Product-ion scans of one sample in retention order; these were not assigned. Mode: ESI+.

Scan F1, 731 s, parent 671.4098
m/z,intensità [%]
149.036,3
187.082,12
187.095,4
234.775,3
271.181,5
301.151,100
301.184,12
301.199,5
315.169,4
320.200,4
347.193,38
347.211,7
347.229,4
449.248,4

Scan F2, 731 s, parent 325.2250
m/z,intensità [%]
53.047,42
55.026,62
55.062,55
55.067,20
65.047,5
67.063,100
67.085,6
77.048,22
77.054,11
79.063,22
79.069,5
83.057,10
91.063,46
95.097,22
97.109,11
103.064,13
107.058,20
113.106,11
117.078,6
119.093,6
121.110,14
121.122,7
122.082,15
123.053,21
123.072,5
130.086,21
157.112,12
157.123,6

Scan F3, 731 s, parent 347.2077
m/z,intensità [%]
140.072,22
140.084,7
231.962,100
231.992,17
232.002,11
232.020,4
239.265,8
261.878,8

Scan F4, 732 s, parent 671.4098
m/z,intensità [%]
90.045,5
134.080,6
134.087,3
139.118,3
187.083,22
187.091,15
195.109,5
234.137,5
247.144,4
259.142,5
259.151,4
273.156,13
301.153,100
301.167,20
301.187,17
301.204,6
301.217,3
302.155,4
341.090,12
341.102,8
341.123,3
347.194,26
347.208,11
347.228,4
350.128,5
421.265,3

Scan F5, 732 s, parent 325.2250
m/z,intensità [%]
55.024,12
55.062,89
57.041,20
67.063,100
67.069,16
67.086,8
69.078,27
69.089,5
79.063,62
79.112,6
81.042,37
81.060,5
81.079,39
83.058,10
83.065,5
91.063,52
94.053,7
95.057,18
95.063,8
105.045,9
105.081,16
108.066,6
117.079,25
121.074,20
128.072,10
133.073,5
148.846,4
175.857,6

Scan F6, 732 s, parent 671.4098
m/z,intensità [%]
98.992,14
111.128,7
111.138,4
144.069,15
187.082,15
187.098,3
215.115,3
219.169,6
231.108,7
301.150,100
301.188,8
301.204,6
301.211,4
301.706,5
347.189,7
625.244,4

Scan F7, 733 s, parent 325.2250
m/z,intensità [%]
53.046,94
55.026,100
55.040,19
57.042,97
71.021,76
71.037,16
79.063,93
79.074,16
79.081,17
81.079,98
81.090,14
81.097,16
83.022,43
83.039,11
93.079,44
93.087,24
97.073,56
105.079,49
121.111,50
124.062,20
124.070,13
127.064,70
137.105,61
137.116,29
137.128,11
147.091,52
147.098,27
147.106,18

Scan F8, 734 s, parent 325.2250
m/z,intensità [%]
53.047,13
53.056,5
55.026,49
55.062,86
55.076,13
67.062,100
67.069,43
67.085,10
67.092,6
67.099,5
81.043,8
81.077,11
81.087,4
87.924,5
87.933,3
92.071,17
95.059,23
95.065,6
95.077,4
105.987,5
107.864,4
119.093,5
145.110,8
145.119,5
290.945,4

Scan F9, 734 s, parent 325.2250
m/z,intensità [%]
55.026,100
55.040,21
55.049,9
55.063,43
55.071,15
55.077,10
55.083,4
67.062,30
69.078,29
69.083,21
69.097,6
77.047,41
77.075,3
81.078,55
81.094,10
81.104,5
81.117,4
95.059,13
159.091,20
159.112,5
256.024,13
256.037,5

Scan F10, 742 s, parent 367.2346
m/z,intensità [%]
89.094,28
89.106,6
93.078,100
93.087,48
93.102,7
128.142,13
128.153,6
169.906,30
169.918,10
183.010,46
183.037,9
215.850,28
215.864,8
267.882,15
267.901,7
305.987,35
306.009,8
362.054,38
362.070,16

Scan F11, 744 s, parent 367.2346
m/z,intensità [%]
55.922,9
71.006,5
149.143,100
149.167,17
149.183,5
149.194,5
338.769,4

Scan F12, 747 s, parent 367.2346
m/z,intensità [%]
54.898,53
160.964,98
193.035,37
253.936,74
253.949,41
351.222,72
355.998,100
356.016,24

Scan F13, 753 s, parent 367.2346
m/z,intensità [%]
173.148,100
173.185,9
260.941,9
300.960,9
322.791,19

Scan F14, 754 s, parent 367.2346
m/z,intensità [%]
56.938,19
56.945,5
132.984,9
158.187,4
173.839,4
221.068,6
253.199,7
289.865,7
302.987,7
322.899,14
354.325,100
354.386,50
354.412,49
354.436,25

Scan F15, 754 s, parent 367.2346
m/z,intensità [%]
57.042,54
57.056,9
77.000,12
119.893,20
119.904,6
133.111,100
133.136,14
133.150,9
133.163,8
133.174,5
184.134,49
184.143,21
184.165,8
343.326,4

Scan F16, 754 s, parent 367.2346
m/z,intensità [%]
69.078,100
69.086,48
69.101,7
281.909,5

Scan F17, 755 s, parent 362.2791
m/z,intensità [%]
55.027,14
55.034,5
55.061,88
55.068,27
55.081,14
57.043,57
57.057,11
57.063,5
57.069,4
67.062,22
67.078,3
68.069,6
71.058,100
71.073,15
71.080,8
71.094,5
71.101,3
73.036,5
79.063,26
79.080,4
91.065,100
95.059,7
95.067,4
132.112,67
132.122,34
132.145,5
132.162,4
175.022,9

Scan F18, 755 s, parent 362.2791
m/z,intensità [%]
55.063,62
55.076,13
57.042,14
57.049,7
67.063,100
67.071,15
67.077,16
67.090,5
67.099,5
68.101,7
70.050,26
71.058,27
71.066,6
79.065,20
79.073,9
83.094,5
91.063,13
91.069,5
93.080,36
95.093,13
95.104,6
119.094,16
119.105,8
178.055,6
178.066,4

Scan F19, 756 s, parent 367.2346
m/z,intensità [%]
82.011,100
82.019,46
82.029,24
82.037,15
97.035,22
120.835,46
120.849,11
120.855,6
120.866,5
207.109,8
234.108,8

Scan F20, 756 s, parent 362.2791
m/z,intensità [%]
55.025,64
55.062,100
55.077,17
57.041,35
57.050,14
57.056,6
57.077,42
67.063,28
67.076,6
69.043,20
69.049,13
71.094,34
79.063,37
79.071,17
79.084,5
81.043,55
81.053,24
81.078,57
81.096,15
81.103,6
91.063,17
93.080,42
93.090,21
93.097,9
103.063,21
107.058,21
121.111,17
263.987,12

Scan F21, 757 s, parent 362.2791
m/z,intensità [%]
53.046,14
53.051,9
55.025,35
55.062,100
55.073,17
56.058,20
57.041,39
57.049,8
67.063,35
67.071,7
67.079,8
71.022,21
71.028,12
71.094,9
73.073,42
79.061,11
81.079,26
81.087,10
95.095,7
98.081,11
103.062,5
105.080,17
105.091,7
107.094,37
131.094,26
131.115,5
136.936,8
136.945,5

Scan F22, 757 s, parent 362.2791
m/z,intensità [%]
57.042,100
57.050,25
57.062,11
57.069,4
67.064,10
67.070,4
77.047,40
77.064,10
79.064,71
79.080,15
79.087,8
79.094,6
80.071,26
81.078,40
81.095,8
93.077,9
93.084,5
95.056,33
95.075,5
98.083,9
98.090,5
99.089,14
112.098,20
112.110,8
129.079,6
155.896,5
155.904,4
266.080,4

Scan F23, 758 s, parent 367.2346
m/z,intensità [%]
69.079,31
69.097,5
82.012,100
82.031,17
82.037,8
90.076,16
90.084,6
175.918,12
187.016,22

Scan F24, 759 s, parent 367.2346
m/z,intensità [%]
116.939,100
116.965,24
116.981,15
116.990,9
116.999,13
117.009,8
117.018,5
221.125,18
221.143,7
221.154,3
336.726,6

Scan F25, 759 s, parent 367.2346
m/z,intensità [%]
88.905,20
90.006,34
90.017,14
93.003,100
93.030,11
174.028,32
215.862,26
348.350,6

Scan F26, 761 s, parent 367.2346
m/z,intensità [%]
66.017,45
66.027,14
66.037,3
99.072,7
119.096,75
119.129,5
178.954,10
199.161,4
210.910,4
215.887,5
216.820,4
224.137,100
224.164,22
224.190,7
224.205,4
224.215,4
224.227,6

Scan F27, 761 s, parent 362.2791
m/z,intensità [%]
56.034,60
56.048,11
56.059,13
57.042,28
67.062,86
67.068,26
67.084,9
68.070,52
68.085,10
71.095,58
72.064,46
77.050,42
77.066,9
80.070,25
80.082,8
81.079,100
81.089,33
81.104,8
91.062,55
91.069,29
97.073,40
97.091,11
105.079,19
105.092,9
119.096,81
119.116,21
232.130,9
312.767,6

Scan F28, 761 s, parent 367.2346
m/z,intensità [%]
69.077,85
69.084,33
207.109,100
207.124,34
207.137,12
207.147,8
207.159,7
214.991,35
315.992,43

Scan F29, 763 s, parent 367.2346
m/z,intensità [%]
57.042,100
57.058,18
57.064,9
57.075,11
57.088,4
85.010,16
85.016,7
92.093,7
152.804,9
210.078,23
210.091,8
300.685,8
300.699,5
312.669,16
312.684,5

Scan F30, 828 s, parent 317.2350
m/z,intensità [%]
67.063,7
67.068,5
75.070,6
75.078,4
81.079,100
81.089,17
81.106,4
97.912,6
105.080,30
105.100,5
105.112,3
106.949,11
106.961,3
111.091,20
111.113,3
121.075,11
121.084,7
123.127,12
123.140,6
159.833,5
201.139,9
201.152,5
215.154,12

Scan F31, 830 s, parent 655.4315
m/z,intensità [%]
114.974,3
201.814,7
201.824,4
312.016,6
339.202,100
339.223,15
339.239,8
339.266,6
340.206,14
548.344,7

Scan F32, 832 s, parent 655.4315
m/z,intensità [%]
151.089,6
201.173,7
217.962,5
329.234,11
339.216,100
339.234,24
339.251,10
520.234,7

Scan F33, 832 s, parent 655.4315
m/z,intensità [%]
339.202,100
339.219,27
339.234,13
339.251,5
339.270,5
340.687,9
340.703,4
367.819,3
380.856,4

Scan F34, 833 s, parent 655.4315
m/z,intensità [%]
215.080,16
339.203,100
339.216,30
339.252,5
339.660,3
471.191,6

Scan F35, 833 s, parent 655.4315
m/z,intensità [%]
224.020,9
224.034,4
339.204,100
339.220,24
339.237,10
339.258,5
340.208,4
353.022,11
483.530,4

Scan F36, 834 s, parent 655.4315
m/z,intensità [%]
135.128,11
337.926,3
339.204,100
339.238,11
340.208,8

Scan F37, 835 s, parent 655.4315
m/z,intensità [%]
98.118,14
137.033,3
338.262,3
339.217,100
339.233,35
339.256,8
603.776,4

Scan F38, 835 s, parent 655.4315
m/z,intensità [%]
339.218,100
339.232,20
339.261,3
339.270,4
339.298,5
340.220,4
357.030,4
357.995,21
358.040,12
358.054,11
358.073,9
358.087,9
358.106,5
377.169,5
428.177,5
433.155,9
438.407,4

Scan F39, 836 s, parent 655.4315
m/z,intensità [%]
162.877,4
225.185,13
225.198,8
339.219,100
339.241,10
339.255,11
339.271,4
339.284,3

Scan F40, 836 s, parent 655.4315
m/z,intensità [%]
54.017,4
95.095,10
156.851,4
271.813,5
321.093,8
321.106,4
339.203,100
339.217,15
339.234,10
339.251,4
340.205,19
340.257,5
340.271,3
340.672,3
364.806,6
400.185,7
424.052,6
425.222,7

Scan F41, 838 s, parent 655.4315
m/z,intensità [%]
224.067,10
339.218,100
339.234,16
339.257,4
340.212,4
340.226,5
371.208,7
371.221,4
576.509,21
576.555,12
576.571,8
576.597,6
576.621,6
576.637,6
596.236,5
608.261,3

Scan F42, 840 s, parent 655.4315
m/z,intensità [%]
263.135,4
339.203,100
339.218,21
339.235,11
339.250,6
339.270,4
340.209,5

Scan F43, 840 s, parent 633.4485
m/z,intensità [%]
57.042,14
57.049,6
69.078,15
93.078,15
93.086,9
119.057,8
119.092,8
121.111,13
123.125,10
135.128,7
149.106,10
167.081,8
179.081,11
183.128,9
191.152,3
193.132,15
199.156,17
203.121,18
257.772,4
271.216,28
271.229,6
271.250,6
299.208,22
299.221,6
303.172,4
317.221,100
317.255,10
317.282,3

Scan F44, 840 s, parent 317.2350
m/z,intensità [%]
81.079,100
81.086,14
81.097,17
81.111,7
86.955,5
91.062,28
91.087,4
105.078,13
105.089,5
123.125,27
123.148,4
125.067,7
125.080,3
161.072,7
161.083,4
196.927,5

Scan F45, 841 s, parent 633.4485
m/z,intensità [%]
93.079,5
123.125,22
123.132,8
145.073,10
149.069,11
161.066,11
175.085,3
211.122,6
243.223,5
253.206,24
253.220,7
271.215,8
272.216,3
281.200,7
299.210,19
299.227,3
299.806,3
317.220,100
317.235,32
317.252,10
317.263,9
317.889,3
329.255,4

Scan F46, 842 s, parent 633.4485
m/z,intensità [%]
67.066,7
121.115,12
123.132,35
123.142,6
123.154,5
137.076,5
149.112,12
149.123,6
149.143,5
151.129,5
157.119,9
161.079,7
161.087,4
183.134,26
183.147,5
184.131,8
243.233,4
253.216,10
253.232,5
271.228,70
271.245,11
271.261,9
271.278,6
299.223,13
299.243,4
317.235,100
317.264,10
317.279,11

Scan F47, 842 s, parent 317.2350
m/z,intensità [%]
53.049,34
53.058,13
55.028,59
57.043,53
57.081,45
67.065,100
67.071,68
67.082,24
67.088,17
81.082,62
81.096,16
93.084,15
95.063,68
109.117,26
109.125,11
121.119,32
121.130,14
144.116,11
147.098,25
147.134,57
155.104,23
155.115,12
157.118,42
157.130,23
161.147,22
170.908,16
271.226,19
282.780,12

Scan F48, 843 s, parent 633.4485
m/z,intensità [%]
57.045,6
79.066,8
97.114,7
111.097,4
123.131,26
123.154,4
141.086,5
141.094,4
149.149,4
157.118,10
161.077,5
165.146,9
165.155,5
171.134,3
205.144,6
205.156,4
229.216,6
243.237,3
271.229,26
271.244,5
281.208,4
299.224,11
317.235,100
317.250,20
317.270,10
317.288,3
480.414,5

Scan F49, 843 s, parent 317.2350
m/z,intensità [%]
67.065,11
81.082,100
81.100,13
81.107,6
81.114,5
87.964,4
91.068,25
91.086,4
95.099,4
105.084,20
105.093,9
121.080,19
123.132,29
123.154,4
133.083,18
133.092,8
133.104,3
139.128,16
139.137,10

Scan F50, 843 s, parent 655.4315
m/z,intensità [%]
192.166,3
201.105,4
249.943,3
339.218,100
339.235,15
339.253,10
339.279,3
340.223,6

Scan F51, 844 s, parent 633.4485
m/z,intensità [%]
107.100,6
123.095,5
123.132,20
123.141,3
158.981,4
161.076,4
178.113,7
193.105,9
203.127,4
211.129,7
221.136,3
227.200,11
227.210,5
253.214,10
253.232,5
257.176,8
263.202,5
268.200,5
271.228,12
299.222,31
299.238,6
299.256,3
317.235,100
317.251,18
317.275,9
317.293,7
317.313,3
318.236,8

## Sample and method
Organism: Euphorbia pithyusa ssp. cupanii
MS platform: 6520 Quadrupole Time-of-Flight LC/MS
Preparation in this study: Extract of aerial parts and chromatographic fractions analysed by untargeted LC-MS/MS on an Agilent 6520 Q-TOF.
Material: aerial parts
Study: Euphorbia pithyusa ssp. cupanii (plant) extract and fractions
